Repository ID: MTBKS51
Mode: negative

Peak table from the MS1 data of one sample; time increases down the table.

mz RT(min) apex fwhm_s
115.919 7.31 2.3e1 41
117.924 7.31 1.1e1 3
179.837 7.31 6.1e0 3
197.806 7.32 3.3e1 12
136.874 7.32 1.6e1 4
176.825 7.32 5.8e0 5
125.927 7.32 5.1e0 3
197.809 7.33 3.9e1 19
129.879 7.33 7.1e0 3
195.809 7.35 2.6e1 7
157.857 7.35 7.1e0 4
135.896 7.35 6.1e0 5
425.097 7.35 4.1e0 3
137.010 7.36 3.8e1 21
404.103 7.36 7.1e0 4
201.802 7.36 5.1e0 2
145.936 7.37 1.0e1 8
114.938 7.37 1.0e1 9
161.857 7.37 1.0e1 5
122.892 7.37 7.1e0 8
125.873 7.38 4.4e1 32
103.920 7.38 1.3e1 7
112.985 7.38 8.1e0 6
159.860 7.39 1.3e1 6
176.831 7.39 6.7e0 5
160.842 7.40 4.1e1 39
172.831 7.41 3.5e1 6
102.950 7.42 2.4e1 7
158.890 7.42 5.1e0 5
126.878 7.43 8.1e0 4
675.297 7.43 5.1e0 3
457.804 7.43 4.1e0 4
136.875 7.44 1.2e1 5
199.807 7.45 2.0e1 10
160.898 7.45 7.6e0 5
186.892 7.46 5.1e0 3
243.182 7.46 4.1e0 4
103.919 7.48 1.2e1 4
118.930 7.48 5.1e0 8
195.815 7.48 2.2e1 6
172.830 7.49 3.0e1 17
458.155 7.49 1.4e1 14
157.861 7.52 6.9e0 4
134.989 7.52 6.1e0 5
115.923 7.53 2.2e1 4
458.146 7.53 1.7e1 8
164.836 7.53 1.3e1 11
101.941 7.53 8.8e0 5
188.849 7.53 7.5e0 4
137.008 7.53 3.8e1 23
170.834 7.53 3.7e1 17
136.871 7.53 7.1e0 3
168.837 7.54 2.4e1 11
174.829 7.55 1.7e1 12
155.867 7.55 4.1e0 4
707.291 7.56 4.8e0 4
134.984 7.57 7.5e0 11
160.839 7.58 3.2e1 5
102.947 7.59 3.2e1 25
291.078 7.59 5.1e0 5
117.929 7.59 1.7e1 17
134.888 7.60 1.1e1 5
163.837 7.60 8.4e0 3
112.989 7.60 4.9e0 3
127.871 7.61 3.2e1 25
103.918 7.61 1.0e1 4
162.839 7.62 3.0e1 42
232.045 7.64 5.1e0 4
141.871 7.64 9.1e0 2
104.931 7.64 4.7e0 5
100.930 7.65 1.3e1 9
101.940 7.66 1.1e1 3
183.018 7.68 1.3e1 7
114.938 7.68 8.1e0 5
207.836 7.69 9.1e0 3
218.867 7.69 9.1e0 3
123.899 7.69 5.7e0 5
122.905 7.69 5.1e0 4
197.811 7.71 4.8e1 14
168.834 7.71 1.8e1 6
141.869 7.72 1.3e1 3
122.895 7.72 1.0e1 5
158.895 7.73 4.1e0 3
229.019 7.73 4.1e0 4
151.886 7.74 6.1e0 4
172.826 7.75 2.2e1 3
103.918 7.75 1.1e1 4
159.871 7.75 1.0e1 6
112.985 7.75 6.7e0 9
206.828 7.75 6.1e0 3
146.942 7.76 1.0e1 4
102.946 7.78 2.3e1 3
312.735 7.78 6.1e0 4
123.907 7.78 6.0e0 4
170.832 7.79 3.3e1 9
183.011 7.79 1.1e1 4
164.830 7.79 8.1e0 4
205.841 7.81 6.1e0 8
128.929 7.81 6.1e0 3
114.941 7.82 7.1e0 5
